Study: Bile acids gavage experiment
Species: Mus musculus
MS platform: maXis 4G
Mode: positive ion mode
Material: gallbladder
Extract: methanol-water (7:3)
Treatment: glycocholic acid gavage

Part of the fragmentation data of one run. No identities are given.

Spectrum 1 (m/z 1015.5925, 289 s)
strong (>30%): 462.2663 480.2751 498.2873 516.2960
medium (5-30%): 337.2470 463.2703 464.2780 481.2792 482.2800 499.2887 500.2849 517.2959
weak (<5%): 465.2747 518.2984

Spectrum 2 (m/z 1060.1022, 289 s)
strong (>30%): 498.2834 516.2971 533.3201 1031.5942 1032.5834 1053.5806
medium (5-30%): 462.2638 480.2673 518.2991 534.3404 535.3228 538.2839 1034.5876 1054.5776

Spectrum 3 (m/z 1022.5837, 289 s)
strong (>30%): 480.2768 498.2871 516.2949 517.3015
medium (5-30%): 462.2595 463.2686 481.2842 482.2841 496.3261 499.2894 505.1974 518.2981 1013.5959 1015.5948

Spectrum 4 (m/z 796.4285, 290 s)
strong (>30%): 462.2644 480.2751 498.2907 516.3015 538.2785 539.2835
medium (5-30%): 338.2543 463.2706 464.2886 481.2792 499.2888 500.2865 533.3273 540.2985

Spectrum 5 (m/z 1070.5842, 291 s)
strong (>30%): 498.2884 516.2934 538.2766
medium (5-30%): 462.2679 463.2668 480.2870 481.2777 499.2845 517.2977 533.3163 539.2813 1031.5920 1053.5715 1054.5813

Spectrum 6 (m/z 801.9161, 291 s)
strong (>30%): 462.2649 463.2684 480.2777 498.2871 516.2966
medium (5-30%): 464.2537 481.2766 482.2668 499.2841 533.3267 534.3317 538.2801 539.2914 554.2851

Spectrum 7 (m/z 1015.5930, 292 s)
strong (>30%): 462.2638 463.2669 480.2747 481.2780 498.2871 516.2972
medium (5-30%): 337.2522 464.2744 465.2789 482.2886 499.2871 517.2980
weak (<5%): 480.2160 500.2880

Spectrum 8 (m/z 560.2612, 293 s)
strong (>30%): 560.2606
medium (5-30%): 171.1185 201.1566 242.0139 253.2001 319.2534 337.2555 379.3097 462.2673 504.3124 524.2361 533.2138 554.2389 558.2455

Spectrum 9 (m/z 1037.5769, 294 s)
strong (>30%): 463.2682 480.2775 498.2906 499.2925 516.3030 517.3052 538.2797 1031.5948 1032.6031 1033.6041 1034.5985
medium (5-30%): 500.2862 518.3054 533.3231

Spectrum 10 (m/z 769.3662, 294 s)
strong (>30%): 180.0999 303.1677 337.2489 462.2658
medium (5-30%): 126.0215 291.1692 356.1371 463.2668 464.2683 465.2720 479.1996 480.2075 480.2843 498.2827

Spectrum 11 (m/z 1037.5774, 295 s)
strong (>30%): 462.2650 463.2675 480.2708 481.2820 482.2794 498.2827 499.2857 500.2881 516.2951 520.2671 538.2764
medium (5-30%): 464.2661 517.3001 518.2972

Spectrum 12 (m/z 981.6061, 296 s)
strong (>30%): 412.2826 430.2921 448.3035 462.2653 466.3139 480.2753 498.2868
medium (5-30%): 413.2854 431.2966 449.3061 463.2702 467.3181 481.2783 516.2956

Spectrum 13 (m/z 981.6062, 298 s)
strong (>30%): 412.2824 430.2929 448.3028 462.2645 466.3147 480.2747 498.2866
medium (5-30%): 337.2512 413.2869 431.2964 449.3068 463.2694 467.3162 516.2950

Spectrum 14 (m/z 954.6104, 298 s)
strong (>30%): 488.2963
medium (5-30%): 412.2822 413.2867 430.2935 431.2956 448.3027 449.3067 466.3134 467.3179 468.3192 489.2991 490.2996
weak (<5%): 432.2974 450.3109

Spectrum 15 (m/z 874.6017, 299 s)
strong (>30%): 412.2822 430.2940 466.3142
medium (5-30%): 337.2494 338.2485 413.2879 431.2957 432.2943 448.3060 449.3037 467.3162
weak (<5%): 319.2410 414.2923 468.3307

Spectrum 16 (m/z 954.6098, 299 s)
strong (>30%): 488.2963
medium (5-30%): 412.2830 413.2812 430.2923 431.2962 448.3036 449.3066 466.3142 467.3165 468.3214 489.3016
weak (<5%): 432.3039 450.3062 490.3020

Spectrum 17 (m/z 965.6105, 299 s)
strong (>30%): 412.2827 430.2961 431.2988 448.3055 466.3155 498.2841
medium (5-30%): 413.2855 449.3044 462.2656 467.3172 480.2772 488.2952 499.2958 538.2802

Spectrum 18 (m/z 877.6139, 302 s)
strong (>30%): 430.2917 466.3143
medium (5-30%): 412.2811 413.2879 431.2972 448.3006 449.3123 467.3221 483.3401
weak (<5%): 337.2459 341.2488 395.2912 450.3145 468.3132

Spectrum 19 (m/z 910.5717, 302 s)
strong (>30%): 462.2638 480.2803 498.2881
medium (5-30%): 359.2531 383.2976 401.3110 463.2613 464.2776 465.2855 481.2775 482.2763 499.2939 500.2848 516.2940

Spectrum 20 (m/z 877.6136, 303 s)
strong (>30%): 412.2848 430.2920 448.3009 466.3123
medium (5-30%): 341.2413 359.2619 374.2747 413.3028 431.2971 449.3119 467.3147 468.3186 483.3519 484.3371

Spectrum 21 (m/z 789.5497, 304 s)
strong (>30%): 341.2452 359.2553
medium (5-30%): 337.2560 342.2482 355.2597 462.2614 463.2633 464.2732 480.2752 502.2556 520.2594 538.2770 551.1965 554.2402

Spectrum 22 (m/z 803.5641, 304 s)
strong (>30%): 341.2439 359.2552 412.3032
medium (5-30%): 213.1587 323.2362 342.2484 343.2474 360.2645 361.2543 377.2673 462.2638 463.2699 522.2791 560.2753

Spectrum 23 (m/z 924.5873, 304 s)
strong (>30%): 922.0121
medium (5-30%): 462.2676 463.2628 464.2781 480.2794 481.2619 498.2870 499.2891 516.2968 921.9085 923.0123
weak (<5%): 401.3034 517.3115 520.2656

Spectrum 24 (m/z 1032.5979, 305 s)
strong (>30%): 462.2651 480.2760 481.2785 498.2892 500.3021 516.3042 538.2797
medium (5-30%): 401.2979 463.2759 465.2866 499.2875 517.2920 520.2683 539.2725

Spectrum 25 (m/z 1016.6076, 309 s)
strong (>30%): 462.2641 464.2809 480.2752 482.2908 498.2850
medium (5-30%): 463.2693 465.2832 466.2840 483.2913 499.2891 500.3023 516.2989 522.2783 999.5973

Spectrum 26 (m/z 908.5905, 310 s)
strong (>30%): 464.2804
medium (5-30%): 465.2845 466.2840 480.2717 482.2904 500.3000
weak (<5%): 208.0606 355.2614 373.2756 462.2651 463.2664 483.2946 484.2880 498.2957

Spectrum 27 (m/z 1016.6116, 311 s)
strong (>30%): 464.2807 480.2737 482.2917
medium (5-30%): 462.2668 463.2677 465.2853 481.2809 483.2927 498.2847 499.2936 500.3061 516.2994 520.2704 522.2868

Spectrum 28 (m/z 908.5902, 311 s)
strong (>30%): 464.2795 465.2840
medium (5-30%): 466.2797 480.2757 482.2912 483.2948
weak (<5%): 339.2703 355.2566 373.2750 391.2769 462.2783 481.2799 498.2886 500.3049

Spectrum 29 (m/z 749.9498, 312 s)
strong (>30%): 464.2816 465.2858 482.2868
medium (5-30%): 466.2827 480.2864 483.2939 500.3042
weak (<5%): 208.0613 463.2676 484.2816 498.2930 499.2809 500.2659 522.2789

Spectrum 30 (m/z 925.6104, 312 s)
strong (>30%): 464.2783 922.0137 923.0172
medium (5-30%): 462.2615 465.2884 482.2880 498.2779 517.3304 520.2620 522.2787 924.0196
weak (<5%): 480.2784 481.2519 483.2964

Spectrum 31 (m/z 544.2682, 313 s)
strong (>30%): 544.2659
medium (5-30%): 109.1036 134.1022 216.1844 269.1825 305.2104 306.2285 316.1603 413.3147 444.3123 464.2794 466.3110 536.2404 542.2478

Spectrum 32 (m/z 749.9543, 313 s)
strong (>30%): 464.2794
medium (5-30%): 465.2809 466.2825 482.2928 483.2964 498.2866 500.3024 501.3033
weak (<5%): 201.1647 462.2633 467.2883 480.2764 484.3049 522.2773

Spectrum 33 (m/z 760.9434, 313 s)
strong (>30%): 464.2800 465.2830 482.2921 522.2866
medium (5-30%): 462.2694 466.2813 481.2682 483.2971 498.2937 500.3030 501.3040 504.2679 523.2891 524.2754

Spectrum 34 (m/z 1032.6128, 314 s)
strong (>30%): 464.2788 482.2913 500.2979 522.2848
medium (5-30%): 462.2563 465.2850 483.2952 498.2833 501.3048 516.2982 517.3243 523.2814 524.2947 999.5961

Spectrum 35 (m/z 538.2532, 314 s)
strong (>30%): 148.0052 538.2499
medium (5-30%): 149.0041 150.0024 184.0730 185.1289 253.1909 395.2498 397.2805 413.2636 486.2547 502.2287 520.2423 536.2281

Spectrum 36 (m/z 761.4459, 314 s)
strong (>30%): 464.2794 465.2829 482.2903 522.2825 523.2854
medium (5-30%): 397.2712 466.2840 480.2747 483.2926 500.3051 501.2994 504.2762 505.2731 524.2938

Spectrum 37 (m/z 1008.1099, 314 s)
strong (>30%): 464.2803 500.2992 522.2823 999.6022
medium (5-30%): 462.2646 482.2887 483.2922 484.2932 498.2940 501.3083 502.3010 517.3205 1000.6113 1001.6006

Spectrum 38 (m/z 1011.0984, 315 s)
strong (>30%): 464.2855 482.2898 500.3014 501.3032 522.2851 999.6006 1000.6082
medium (5-30%): 465.2934 483.2923 498.2907 516.2922 517.3393 1001.6205 1002.5972

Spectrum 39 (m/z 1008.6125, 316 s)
strong (>30%): 464.2841 500.3019 999.5999
medium (5-30%): 465.2885 480.2711 482.2897 483.2934 501.3113 502.3079 517.3297 522.2869 523.2957 1000.6011 1002.6091

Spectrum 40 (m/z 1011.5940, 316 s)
strong (>30%): 464.2836 482.2920 500.3004 501.3095 522.2838 999.6050
medium (5-30%): 465.2793 483.2967 498.2804 502.2990 516.2949 523.2877 1000.6078 1001.6185

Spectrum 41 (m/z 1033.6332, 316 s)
strong (>30%): 464.2800 482.2920 500.3043 522.2852
medium (5-30%): 465.2832 466.2904 480.2745 483.2957 498.2961 501.3005 517.3265 523.2892 544.2659 999.6041

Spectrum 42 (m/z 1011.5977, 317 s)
strong (>30%): 464.2811 482.2928 500.2994 999.6093
medium (5-30%): 465.2853 480.2742 483.2884 498.2936 501.3065 502.3012 520.2703 522.2850 523.2976 1000.5998

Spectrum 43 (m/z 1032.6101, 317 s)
strong (>30%): 464.2826 465.2851 482.2932 500.3024 522.2815
medium (5-30%): 466.2822 483.2938 501.3077 502.3061 516.2958 517.3291 523.2903 999.5951 1000.6210

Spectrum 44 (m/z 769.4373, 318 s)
strong (>30%): 464.2804 482.2910 500.3041 522.2809
medium (5-30%): 462.2754 465.2851 483.2899 484.3035 501.3242 504.2712 517.3236 520.2644 523.2878 538.2740

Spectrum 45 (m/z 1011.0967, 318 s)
strong (>30%): 464.2826 482.2925 500.2977 501.3011 999.6120
medium (5-30%): 465.2780 480.2753 483.3056 498.2920 502.2968 522.2864 544.2635 1000.5956 1001.6063

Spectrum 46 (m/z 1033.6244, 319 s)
strong (>30%): 464.2823 482.2891 500.3014 501.2995 522.2853
medium (5-30%): 462.2631 465.2913 480.2744 502.2967 517.3282 530.2526 538.2719 999.6231 1021.5974

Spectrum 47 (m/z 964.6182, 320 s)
strong (>30%): 464.2822 465.2825 482.2921 500.2985
medium (5-30%): 483.2989 501.2997
weak (<5%): 137.0781 302.1385 329.1636 464.1961 466.3148 484.2810 498.2851 502.2953

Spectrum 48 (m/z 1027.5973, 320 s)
strong (>30%): 464.2770 500.3030 501.3062 522.2866 1000.5931
medium (5-30%): 482.2815 517.3251 523.2817 524.2791 530.2390 999.5999 1021.5700 1022.5954 1023.5784

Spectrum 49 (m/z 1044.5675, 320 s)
strong (>30%): 464.2797 500.2989 522.2812 544.2659
medium (5-30%): 465.2894 466.3008 482.2959 483.2967 501.2984 523.2901 524.2834 545.2753 546.2590 1044.5778

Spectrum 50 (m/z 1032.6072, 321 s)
strong (>30%): 464.2834 500.3003 501.3033 999.5966
medium (5-30%): 465.2857 482.2864 502.3072 517.3292 522.2823 536.3280 952.6494 1000.5979 1015.6364 1021.5787

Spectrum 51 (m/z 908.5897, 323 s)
strong (>30%): 464.2810 482.2915 500.3010
medium (5-30%): 465.2841 466.2841 483.2947 501.3068
weak (<5%): 339.2679 467.2774 480.2740 484.2932 502.3055

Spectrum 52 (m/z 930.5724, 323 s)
strong (>30%): 522.2839 523.2847
medium (5-30%): 397.2672 464.2832 465.2821 466.2760 482.2870 500.3039 501.3019 504.2773 524.2836
weak (<5%): 502.2935 505.2787 520.2649

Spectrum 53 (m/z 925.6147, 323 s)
strong (>30%): 464.2797 482.2924 500.3039 522.2843 922.0103
medium (5-30%): 462.2671 465.2866 480.2748 483.3001 498.2861 501.3012 502.2995 517.3272 923.0273

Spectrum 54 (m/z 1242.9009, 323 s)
strong (>30%): 817.5786 834.6097 835.6122
medium (5-30%): 426.3183 427.3246 818.5814 819.5833 836.6079
weak (<5%): 373.2669 464.2809 834.3813 837.6044 999.5872 1043.5593

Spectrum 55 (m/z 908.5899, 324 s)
strong (>30%): 464.2811 482.2913 500.3021
medium (5-30%): 465.2845 466.2851 483.2946 501.3044
weak (<5%): 339.2661 467.2827 484.2922 502.3028

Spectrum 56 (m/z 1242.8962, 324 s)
strong (>30%): 426.3203 427.3216 817.5820 818.5866 834.6098
medium (5-30%): 355.2615 373.2730 500.3024 819.5894 835.6130 836.6141
weak (<5%): 374.2759 428.3286 799.5898

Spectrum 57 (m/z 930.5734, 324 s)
strong (>30%): 522.2839
medium (5-30%): 464.2839 465.2830 482.2980 483.2944 500.2999 501.3030 504.2718 505.2798 523.2863 524.2908
weak (<5%): 373.2697 502.2986 525.2933

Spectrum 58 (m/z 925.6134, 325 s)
strong (>30%): 464.2809 465.2862 482.2918 483.2946 500.3047 522.2848 922.0101 923.0159
medium (5-30%): 462.2639 466.2864 480.2773 498.2867 501.3060 517.3290

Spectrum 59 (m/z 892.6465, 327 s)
strong (>30%): 413.3025 431.3124 484.3608 485.3675
medium (5-30%): 355.2595 373.2750 414.3099 432.3177 433.3224 449.3307 464.2886 468.3175 482.3505 489.3227

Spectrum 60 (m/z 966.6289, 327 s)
strong (>30%): 464.2814 500.3054
medium (5-30%): 431.2768 465.2835 466.2788 482.2959 483.2905 484.2867 485.2836 501.3024 522.2625 522.3209 556.3106 558.2338

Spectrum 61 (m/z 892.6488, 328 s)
strong (>30%): 431.3124 484.3596
medium (5-30%): 103.0591 157.1288 159.0804 413.3014 414.3103 426.3108 432.3191 449.3219 464.2792 485.3680 486.3627 500.3012

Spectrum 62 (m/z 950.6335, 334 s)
strong (>30%): 464.2825 482.2942 500.2998
medium (5-30%): 120.0741 367.1172 415.2949 462.2659 465.2781 466.2766 473.3209 483.3065 501.3139 502.3128 522.2775

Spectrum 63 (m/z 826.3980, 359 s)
strong (>30%): 220.0356 361.2709
medium (5-30%): 203.1773 269.2291 286.0641 362.2776 363.2750 580.2947
weak (<5%): 105.0767 122.0605 135.1177 268.0542 287.0797 697.3380

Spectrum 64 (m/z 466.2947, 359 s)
strong (>30%): 184.0727
medium (5-30%): 86.0994 104.1077 124.9968 126.0232 135.0021 175.1463 208.0669 450.2845
weak (<5%): 147.1147 149.1164 164.0567 213.9601 227.0661

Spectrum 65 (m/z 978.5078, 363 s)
strong (>30%): 564.3057 565.3114
medium (5-30%): 184.0744 505.2281 540.3158
weak (<5%): 86.0976 104.1070 130.0669 146.9833 179.0320 182.0863 528.2852 565.1993 566.3070

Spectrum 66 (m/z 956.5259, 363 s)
strong (>30%): 184.0730 540.3043 541.3065 542.3220
medium (5-30%): 86.0946 138.0576 146.9819 185.0741 437.1905 481.2292 543.3200
weak (<5%): 448.7652 544.3193 564.3102

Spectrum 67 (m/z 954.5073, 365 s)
strong (>30%): 540.3036 541.3068
medium (5-30%): 104.1084 184.0732 481.2266 482.2269 542.3153 564.2894
weak (<5%): 145.1032 146.9851 213.1598 468.2475 505.2298 516.3053

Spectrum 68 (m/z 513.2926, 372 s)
strong (>30%): 104.1078 457.2299
medium (5-30%): 311.2540 458.2305
weak (<5%): 146.9832 184.0719 217.0260 319.2348 335.2922 337.2523 462.2659

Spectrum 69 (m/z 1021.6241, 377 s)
strong (>30%): 184.0732 520.3386
medium (5-30%): 521.3415 542.3198
weak (<5%): 185.0774 502.3305 520.2548 522.3466 543.3261

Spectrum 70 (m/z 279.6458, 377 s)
strong (>30%): 125.0008 181.0277 184.0741 216.9802
medium (5-30%): 98.9859 104.1067 110.9753 112.9901 146.9974 155.0367 186.0773 190.9650 198.9684 240.1010

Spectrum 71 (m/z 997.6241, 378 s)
strong (>30%): 184.0724 520.3369
medium (5-30%): 482.3266 494.3226 521.3403 522.3462
weak (<5%): 185.0802 361.2687 385.2654 483.3242 495.3406 503.3412 520.2481 542.3270

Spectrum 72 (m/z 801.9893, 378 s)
strong (>30%): 184.0735 542.3198 543.3224
medium (5-30%): 483.2433 484.2509 520.3383 521.3425 544.3348 566.3191
weak (<5%): 86.0981 104.1068 146.9810 240.0992 534.3611

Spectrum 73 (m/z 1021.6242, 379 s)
strong (>30%): 184.0729 520.3380
medium (5-30%): 521.3420
weak (<5%): 185.0754 502.3296 522.3436 542.3245 544.3369

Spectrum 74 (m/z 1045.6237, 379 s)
strong (>30%): 184.0729 520.3381 521.3418
medium (5-30%): 185.0766 522.3442 542.3200 544.3389 545.3408 1041.6788
weak (<5%): 186.0768 523.3480 543.3258 1040.6704 1042.6812

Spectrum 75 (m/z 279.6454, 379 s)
strong (>30%): 125.0004 184.0739 240.0984
medium (5-30%): 86.0983 104.1085 149.0122 155.0406 162.9456 181.0251 190.9605 198.9662 216.9786 228.9812 272.9989

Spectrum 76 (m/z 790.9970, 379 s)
strong (>30%): 184.0730 520.3395 542.3204
medium (5-30%): 185.0751 483.2483 521.3458 522.3463 543.3196
weak (<5%): 86.0990 104.1072 146.9841 502.3268 544.3210 566.3199

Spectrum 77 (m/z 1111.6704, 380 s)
strong (>30%): 184.0724 544.3373 545.3405 568.3370 569.3402 1111.6722
medium (5-30%): 542.3199 546.3441 566.3210 567.3226 570.3441 590.3207 591.3266 1109.6582

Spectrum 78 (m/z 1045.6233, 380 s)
strong (>30%): 184.0721 520.3367 544.3381
medium (5-30%): 185.0748 521.3422 522.3421 542.3203 545.3382 566.3191 568.3387 569.3383
weak (<5%): 546.3409 567.3243 1041.6802

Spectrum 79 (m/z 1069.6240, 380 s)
strong (>30%): 184.0727 544.3377 545.3407 568.3375
medium (5-30%): 185.0753 520.3379 521.3416 522.3428 542.3207 546.3406 566.3193 569.3428 1065.6809
weak (<5%): 567.3254

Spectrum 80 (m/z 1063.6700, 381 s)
strong (>30%): 184.0730 520.3371 544.3372 1063.6714
medium (5-30%): 185.0755 521.3410 522.3425 542.3192 543.3231 545.3405 546.3427 566.3181 568.3387
weak (<5%): 590.3189

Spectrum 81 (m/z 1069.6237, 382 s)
strong (>30%): 184.0729 544.3368 545.3416 568.3381
medium (5-30%): 185.0750 520.3371 521.3412 522.3429 542.3183 543.3263 546.3404 566.3179 569.3406 590.3184

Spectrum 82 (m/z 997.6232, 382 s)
strong (>30%): 520.3368
medium (5-30%): 104.1081 184.0715 521.3400 522.3461
weak (<5%): 185.0801 361.2662 502.2779 502.3270 524.2560 542.3118 568.3279

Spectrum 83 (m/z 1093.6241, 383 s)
strong (>30%): 184.0716 568.3360 569.3394
medium (5-30%): 104.1087 520.3368 521.3426 522.3428 542.3211 544.3355 566.3208 570.3407 590.3237 1088.6700 1089.6801

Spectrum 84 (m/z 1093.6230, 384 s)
strong (>30%): 520.3373 568.3387 569.3413
medium (5-30%): 104.1085 184.0718 521.3411 522.3446 544.3380 545.3416 566.3180 570.3427 590.3223 1089.6807 1090.6837

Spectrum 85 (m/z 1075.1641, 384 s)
strong (>30%): 520.3380 542.3198 544.3391 545.3434 568.3359 569.3430
medium (5-30%): 521.3440 543.3255 546.3409 566.3168 570.3499 590.3212 1039.6765 1062.6608

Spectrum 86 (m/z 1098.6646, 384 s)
strong (>30%): 520.3381 542.3232 544.3408 568.3365 569.3395 570.3423
medium (5-30%): 184.0667 521.3376 566.3170 567.3277 590.3159 1085.6504 1088.6758 1089.6786

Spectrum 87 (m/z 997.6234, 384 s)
strong (>30%): 520.3395
medium (5-30%): 184.0735 502.3195 521.3402 522.3456 568.3335
weak (<5%): 337.2771 484.2997 494.3172 544.3416 545.3551 566.3173 567.3206 569.3527

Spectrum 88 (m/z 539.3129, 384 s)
strong (>30%): 104.1080 483.2463
medium (5-30%): 146.9816 184.0728 484.2499
weak (<5%): 86.0982 337.2695 483.1459

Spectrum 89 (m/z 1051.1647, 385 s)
strong (>30%): 520.3384 521.3420
medium (5-30%): 104.1086 522.3437 526.2929 542.3113 544.3391 545.3454 546.3480 566.3189 568.3367 569.3472 1039.6801 1040.6838

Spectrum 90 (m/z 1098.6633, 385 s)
strong (>30%): 520.3375 542.3176 544.3444 568.3367 569.3429
medium (5-30%): 543.3198 545.3403 566.3156 567.3274 570.3455 590.3220 1063.6730 1085.6508 1087.6871

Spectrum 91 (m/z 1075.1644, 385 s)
strong (>30%): 520.3408 521.3406 542.3203 544.3324 545.3381 566.3209 568.3349 569.3438
medium (5-30%): 543.3219 546.3422 570.3479 1061.6641 1063.6744 1064.6838
